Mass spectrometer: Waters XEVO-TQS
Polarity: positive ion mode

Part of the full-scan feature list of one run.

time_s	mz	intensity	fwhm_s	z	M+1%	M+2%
718	361.129	2.0e6	35	-	-	-
718	330.150	1.5e6	32	-	-	-
722	289.251	2.6e6	44	-	-	-
722	445.936	2.6e6	193	-	-	-
722	336.615	2.3e6	63	-	-	-
722	226.014	2.2e6	32	-	-	-
722	429.422	2.0e6	25	-	-	-
722	501.236	1.9e6	32	-	-	-
722	192.219	1.7e6	35	-	-	-
725	225.950	2.2e6	51	-	-	-
725	140.183	1.8e6	35	-	-	-
728	140.119	3.1e6	190	-	-	-
728	274.978	2.8e6	149	-	-	-
728	492.851	2.6e6	16	-	-	-
728	264.737	2.4e6	22	-	-	-
728	228.702	2.3e6	123	-	-	-
728	303.076	2.1e6	22	-	-	-
728	290.915	2.0e6	19	-	-	-
728	191.963	1.9e6	57	-	-	-
728	287.203	1.9e6	16	-	-	-
731	228.958	3.3e6	278	-	-	-
731	281.058	2.8e6	66	-	-	-
731	345.576	2.4e6	98	-	-	-
731	192.091	1.7e6	60	-	-	-
731	197.788	1.7e6	63	-	-	-
734	337.191	3.1e6	60	-	-	-
734	500.724	3.0e6	165	-	-	-
734	197.724	2.7e6	98	-	-	-
734	287.843	2.7e6	32	-	-	-
734	446.064	2.6e6	92	-	-	-
734	401.772	2.4e6	25	-	-	-
734	457.137	2.3e6	54	-	-	-
734	445.808	2.1e6	41	-	-	-
734	347.048	2.1e6	25	-	-	-
734	197.980	2.1e6	79	-	-	-
734	279.202	1.6e6	13	-	-	-
737	239.199	2.7e6	32	-	-	-
737	276.898	2.6e6	22	-	-	-
737	457.201	2.5e6	19	-	-	-
737	232.287	2.4e6	32	-	-	-
737	139.799	2.4e6	98	-	-	-
737	456.881	2.3e6	73	-	-	-
737	333.607	2.1e6	60	-	-	-
737	422.702	2.0e6	51	-	-	-
737	351.016	2.0e6	13	-	-	-
737	465.713	1.9e6	22	-	-	-
737	288.163	1.9e6	13	-	-	-
741	446.000	2.2e6	25	-	-	-
741	402.988	2.1e6	38	-	-	-
741	264.865	1.9e6	44	-	-	-
744	385.515	2.6e6	60	-	-	-
744	457.073	2.6e6	95	-	-	-
744	277.026	2.5e6	38	-	-	-
744	262.497	2.3e6	19	-	-	-
744	226.142	2.3e6	117	-	-	-
744	431.983	2.2e6	25	-	-	-
744	233.055	1.8e6	13	-	-	-
744	402.156	1.6e6	38	-	-	-
747	246.880	3.8e6	288	-	-	-
747	501.172	2.9e6	111	-	-	-
747	287.779	2.6e6	79	-	-	-
747	401.900	2.2e6	70	-	-	-
747	329.894	2.2e6	54	-	-	-
747	466.225	1.9e6	47	-	-	-
747	280.546	1.8e6	57	-	-	-
747	345.512	1.5e6	32	-	-	-
750	197.852	2.5e6	123	-	-	-
750	408.301	2.4e6	41	-	-	-
750	233.183	2.4e6	54	-	-	-
750	331.047	2.2e6	16	-	-	-
750	528.118	2.2e6	51	-	-	-
750	465.841	2.2e6	35	-	-	-
753	140.055	2.8e6	209	-	-	-
753	139.543	2.4e6	38	-	-	-
753	225.886	2.3e6	51	-	-	-
753	228.638	2.0e6	51	-	-	-
753	264.993	2.0e6	92	-	-	-
753	350.824	1.9e6	25	-	-	-
753	492.915	1.7e6	47	-	-	-
753	350.952	1.5e6	22	-	-	-
756	239.071	3.5e6	60	-	-	-
756	192.027	2.9e6	123	-	-	-
756	360.105	2.6e6	139	-	-	-
756	197.916	2.4e6	51	-	-	-
756	359.465	2.1e6	28	-	-	-
756	301.924	2.0e6	28	-	-	-
756	359.529	2.0e6	22	-	-	-
756	288.227	1.8e6	19	-	-	-
756	456.625	1.8e6	19	-	-	-
760	139.735	2.9e6	158	-	-	-
760	312.229	2.7e6	95	-	-	-
760	302.692	2.2e6	25	-	-	-
760	280.930	2.1e6	25	-	-	-
760	315.941	2.1e6	41	-	-	-
760	430.638	1.7e6	41	-	-	-
763	501.044	2.9e6	60	-	-	-
763	280.995	2.8e6	47	-	-	-
763	492.979	2.7e6	38	-	-	-
763	360.233	2.6e6	35	-	-	-
763	359.593	2.6e6	28	-	-	-
763	278.946	2.5e6	98	-	-	-
763	275.106	2.4e6	60	-	-	-
763	238.623	2.2e6	38	-	-	-
763	349.800	2.0e6	22	-	-	-
763	280.674	2.0e6	28	-	-	-
766	238.879	2.9e6	225	-	-	-
766	246.624	2.3e6	212	-	-	-
766	198.044	2.3e6	187	-	-	-
769	329.830	3.0e6	127	-	-	-
769	302.052	2.9e6	47	-	-	-
769	274.786	2.7e6	22	-	-	-
769	120.278	2.5e6	44	-	-	-
769	191.899	2.3e6	117	-	-	-
769	303.204	2.2e6	25	-	-	-
769	191.707	2.1e6	38	-	-	-
769	319.078	1.9e6	22	-	-	-
769	422.894	1.7e6	25	-	-	-
772	492.723	2.7e6	41	-	-	-
772	260.641	2.5e6	28	-	-	-
772	286.883	2.4e6	16	-	-	-
772	225.822	2.3e6	54	-	-	-
772	287.075	2.2e6	38	-	-	-
772	277.986	2.0e6	28	-	-	-
772	361.065	1.9e6	54	-	-	-
772	280.738	1.8e6	19	-	-	-
775	401.772	3.5e6	19	-	-	-
775	276.898	2.4e6	28	-	-	-
775	278.882	2.3e6	19	-	-	-
775	286.947	2.2e6	54	-	-	-
775	445.872	1.8e6	19	-	-	-
779	119.894	5.5e6	19	-	-	-
779	430.510	2.9e6	25	-	-	-
779	233.119	2.2e6	54	-	-	-
779	311.589	2.0e6	32	-	-	-
779	456.561	1.7e6	25	-	-	-
779	351.080	1.5e6	22	-	-	-
782	247.200	2.2e6	70	-	-	-
782	359.657	2.1e6	19	-	-	-
782	232.735	2.0e6	25	-	-	-
782	456.625	2.0e6	32	-	-	-
782	500.660	1.9e6	28	-	-	-
782	432.239	1.6e6	32	-	-	-
785	385.579	3.1e6	63	-	-	-
785	281.122	2.7e6	28	-	-	-
785	264.929	2.5e6	73	-	-	-
785	492.787	2.5e6	47	-	-	-
785	359.977	2.5e6	101	-	-	-
785	167.385	2.4e6	22	-	-	-
785	422.638	2.0e6	32	-	-	-
785	401.964	1.9e6	57	-	-	-
785	232.863	1.7e6	25	-	-	-
788	345.640	3.2e6	155	-	-	-
788	401.644	3.0e6	32	-	-	-
788	229.086	2.7e6	139	-	-	-
788	232.927	2.1e6	22	-	-	-
788	264.865	2.1e6	47	-	-	-
791	430.766	2.7e6	19	-	-	-
791	386.347	2.7e6	28	-	-	-
791	287.971	2.5e6	70	-	-	-
791	312.293	2.2e6	38	-	-	-
791	492.851	2.0e6	32	-	-	-
791	408.301	1.8e6	25	-	-	-
791	191.835	1.8e6	35	-	-	-
794	329.766	2.6e6	32	-	-	-
794	501.108	2.5e6	155	-	-	-
794	466.033	2.4e6	111	-	-	-
794	303.012	2.4e6	47	-	-	-
794	301.796	2.3e6	66	-	-	-
794	228.638	2.3e6	38	-	-	-
794	139.671	2.2e6	70	-	-	-
794	331.815	1.9e6	25	-	-	-
794	408.237	1.8e6	16	-	-	-
794	344.808	1.6e6	13	-	-	-
798	302.692	3.6e6	22	-	-	-
798	198.748	2.9e6	25	-	-	-
798	445.744	2.1e6	89	-	-	-
798	265.121	2.0e6	51	-	-	-
798	199.004	1.8e6	32	-	-	-
798	198.108	1.8e6	57	-	-	-
801	330.214	2.4e6	76	-	-	-
801	302.820	2.4e6	57	-	-	-
801	527.990	2.4e6	76	-	-	-
801	304.868	2.3e6	95	-	-	-
801	275.170	2.0e6	32	-	-	-
801	345.576	2.0e6	47	-	-	-
801	225.950	1.8e6	28	-	-	-
801	315.109	1.7e6	25	-	-	-
804	191.963	2.4e6	25	-	-	-
804	431.855	2.3e6	38	-	-	-
804	422.574	2.2e6	41	-	-	-
804	528.182	2.2e6	82	-	-	-
804	139.991	2.2e6	92	-	-	-
807	239.007	3.0e6	136	-	-	-
807	289.187	2.7e6	161	-	-	-
807	336.551	2.6e6	51	-	-	-
807	407.789	2.3e6	16	-	-	-
807	333.543	2.0e6	35	-	-	-
807	318.885	1.5e6	25	-	-	-
810	359.721	3.0e6	114	-	-	-
810	280.610	2.5e6	66	-	-	-
810	500.852	2.5e6	142	-	-	-
810	278.818	2.4e6	136	-	-	-
810	349.992	2.4e6	25	-	-	-
810	226.078	2.2e6	54	-	-	-
810	527.734	2.0e6	54	-	-	-
810	492.979	1.9e6	28	-	-	-
810	232.991	1.8e6	38	-	-	-
813	262.497	2.7e6	127	-	-	-
813	333.671	2.6e6	193	-	-	-
813	303.076	2.2e6	35	-	-	-
813	286.819	2.1e6	19	-	-	-
813	456.561	2.1e6	44	-	-	-
813	466.353	1.9e6	19	-	-	-
813	401.772	1.9e6	19	-	-	-
813	473.010	1.7e6	32	-	-	-
816	337.255	3.2e6	66	-	-	-
816	274.914	2.8e6	133	-	-	-
816	274.594	2.5e6	44	-	-	-
816	430.831	2.4e6	38	-	-	-
816	232.799	2.2e6	32	-	-	-
816	264.993	2.1e6	47	-	-	-
816	415.021	2.0e6	38	-	-	-
816	318.693	1.8e6	32	-	-	-
816	281.187	1.8e6	28	-	-	-
816	330.022	1.7e6	22	-	-	-
820	422.382	3.4e6	313	-	-	-
820	329.958	3.1e6	22	-	-	-
820	445.872	2.3e6	41	-	-	-
820	96.084	2.3e6	28	-	-	-
820	318.950	2.1e6	82	-	-	-
820	265.185	2.1e6	54	-	-	-
820	360.169	2.1e6	38	-	-	-
820	95.764	2.0e6	28	-	-	-
820	445.616	1.8e6	41	-	-	-
820	264.673	1.8e6	28	-	-	-
820	386.987	1.7e6	22	-	-	-
823	225.822	2.3e6	54	-	-	-
823	226.014	2.3e6	104	-	-	-
823	456.625	2.3e6	82	-	-	-
823	422.958	1.9e6	35	-	-	-
823	238.495	1.9e6	38	-	-	-
826	281.058	3.2e6	82	-	-	-
826	430.382	2.8e6	73	-	-	-
826	280.802	2.7e6	165	-	-	-
826	432.047	2.5e6	32	-	-	-
826	500.980	2.5e6	82	-	-	-
826	280.995	2.4e6	25	-	-	-
826	276.706	2.3e6	63	-	-	-
826	192.091	2.1e6	28	-	-	-
826	287.779	2.0e6	44	-	-	-
826	232.927	1.8e6	38	-	-	-
826	139.927	1.7e6	60	-	-	-
829	229.150	3.1e6	123	-	-	-
829	289.251	2.8e6	44	-	-	-
829	274.850	2.8e6	108	-	-	-
829	432.175	2.4e6	35	-	-	-
829	329.894	2.2e6	35	-	-	-
829	360.937	2.0e6	19	-	-	-
829	225.758	1.8e6	28	-	-	-
829	465.841	1.8e6	47	-	-	-
829	446.192	1.7e6	22	-	-	-
832	359.401	3.0e6	76	-	-	-
832	232.287	2.8e6	54	-	-	-
832	275.106	2.7e6	73	-	-	-
832	430.446	2.6e6	32	-	-	-
832	359.529	2.2e6	25	-	-	-
832	264.929	2.2e6	22	-	-	-
832	315.813	2.2e6	22	-	-	-
835	239.135	2.9e6	104	-	-	-
835	395.436	2.6e6	76	-	-	-
835	492.723	2.3e6	22	-	-	-
835	280.866	2.0e6	44	-	-	-
835	346.280	2.0e6	41	-	-	-
839	501.044	3.1e6	104	-	-	-
839	446.064	2.7e6	117	-	-	-
839	287.011	2.7e6	44	-	-	-
839	279.010	2.6e6	63	-	-	-
839	290.723	2.4e6	28	-	-	-
839	330.150	2.3e6	47	-	-	-
839	422.766	2.0e6	25	-	-	-
842	119.510	2.5e6	51	-	-	-
842	302.820	2.3e6	44	-	-	-
842	197.916	2.3e6	35	-	-	-
842	302.628	2.3e6	35	-	-	-
842	360.617	1.6e6	32	-	-	-
845	286.755	2.8e6	51	-	-	-
845	198.108	2.4e6	92	-	-	-
845	337.255	1.9e6	22	-	-	-
845	472.882	1.6e6	35	-	-	-
848	315.045	2.6e6	35	-	-	-
848	465.777	2.5e6	92	-	-	-
848	492.979	2.4e6	25	-	-	-
848	264.865	2.2e6	16	-	-	-
848	501.172	2.2e6	32	-	-	-
848	431.983	2.1e6	35	-	-	-
848	492.851	2.0e6	38	-	-	-
848	314.981	1.6e6	32	-	-	-
848	239.199	1.5e6	25	-	-	-
851	779.338	4.5e6	19	-	-	-
851	500.660	2.9e6	73	-	-	-
851	333.607	2.8e6	101	-	-	-
851	247.200	2.5e6	25	-	-	-
851	500.532	2.4e6	25	-	-	-
851	500.596	2.3e6	41	-	-	-
851	386.283	2.3e6	82	-	-	-
851	528.054	2.2e6	19	-	-	-
851	233.055	2.2e6	76	-	-	-
851	457.073	2.2e6	95	-	-	-
851	401.644	2.1e6	41	-	-	-
851	501.236	1.9e6	38	-	-	-
854	260.577	3.1e6	76	-	-	-
854	528.118	2.2e6	28	-	-	-
854	330.022	2.1e6	19	-	-	-
854	445.808	2.0e6	60	-	-	-
854	329.766	1.9e6	32	-	-	-
858	818.318	5.4e6	19	-	-	-
858	375.210	2.6e6	142	-	-	-
858	500.852	2.3e6	28	-	-	-
858	395.372	2.3e6	89	-	-	-
858	457.201	2.1e6	60	-	-	-
858	466.097	2.1e6	38	-	-	-
858	225.950	2.0e6	63	-	-	-
858	139.799	2.0e6	32	-	-	-
861	119.574	3.4e6	114	-	-	-
861	239.071	2.7e6	89	-	-	-
861	432.111	2.3e6	51	-	-	-
861	276.898	2.0e6	32	-	-	-
861	527.862	1.8e6	73	-	-	-
864	148.440	2.7e6	47	-	-	-
864	465.905	2.6e6	38	-	-	-
864	422.446	2.5e6	22	-	-	-
864	351.144	2.2e6	25	-	-	-
864	527.734	2.2e6	35	-	-	-
864	238.559	2.0e6	38	-	-	-
864	422.510	1.8e6	32	-	-	-
864	472.946	1.8e6	35	-	-	-
867	149.336	3.6e6	95	-	-	-
867	274.722	2.9e6	38	-	-	-
867	238.751	2.7e6	44	-	-	-
867	465.841	2.1e6	16	-	-	-
867	229.214	2.0e6	25	-	-	-
867	527.990	1.9e6	47	-	-	-
867	225.758	1.8e6	32	-	-	-
867	572.026	1.5e6	22	-	-	-
870	198.940	2.1e6	70	-	-	-
870	429.422	2.0e6	19	-	-	-
870	350.952	2.0e6	32	-	-	-
873	191.963	3.7e6	44	-	-	-
873	191.835	2.9e6	70	-	-	-
873	140.055	2.0e6	25	-	-	-
873	472.882	1.8e6	28	-	-	-
873	191.707	1.6e6	16	-	-	-
877	336.551	2.9e6	19	-	-	-
877	401.964	2.3e6	22	-	-	-
877	572.090	2.0e6	32	-	-	-
877	233.119	2.0e6	60	-	-	-
877	401.708	1.7e6	16	-	-	-
880	96.020	2.0e6	22	-	-	-
880	246.560	1.8e6	22	-	-	-
886	230.430	4.6e6	32	-	-	-
886	261.217	2.9e6	152	-	-	-
886	228.638	2.5e6	44	-	-	-
886	246.624	2.4e6	22	-	-	-
886	350.888	2.3e6	47	-	-	-
886	527.670	2.3e6	16	-	-	-
886	422.894	2.0e6	28	-	-	-
886	232.671	1.9e6	44	-	-	-
886	229.150	1.9e6	22	-	-	-
886	312.229	1.7e6	19	-	-	-
889	246.688	3.2e6	92	-	-	-
889	430.382	2.7e6	41	-	-	-
889	232.863	2.6e6	28	-	-	-
889	408.237	2.3e6	85	-	-	-
889	319.078	2.2e6	19	-	-	-
892	197.852	1.9e6	22	-	-	-
896	278.818	3.0e6	57	-	-	-
896	197.980	3.0e6	63	-	-	-
896	197.724	2.1e6	70	-	-	-
896	361.129	1.9e6	19	-	-	-
899	260.897	3.1e6	202	-	-	-
899	229.086	2.8e6	35	-	-	-
899	280.738	2.4e6	41	-	-	-
899	199.068	2.3e6	22	-	-	-
899	280.995	2.3e6	32	-	-	-
899	226.142	2.2e6	79	-	-	-
899	351.080	2.1e6	25	-	-	-
902	286.627	2.5e6	25	-	-	-
902	197.788	2.4e6	155	-	-	-
905	260.961	4.2e6	44	-	-	-
905	359.977	3.3e6	98	-	-	-
905	359.913	3.2e6	32	-	-	-
905	500.852	3.0e6	16	-	-	-
905	421.486	2.8e6	32	-	-	-
908	120.150	5.8e6	54	-	-	-
908	120.214	5.3e6	47	-	-	-
911	190.619	8.1e6	142	-	-	-
911	191.323	7.6e6	85	-	-	-
911	190.555	7.1e6	66	-	-	-
911	385.899	6.5e6	44	-	-	-
911	119.702	4.6e6	51	-	-	-
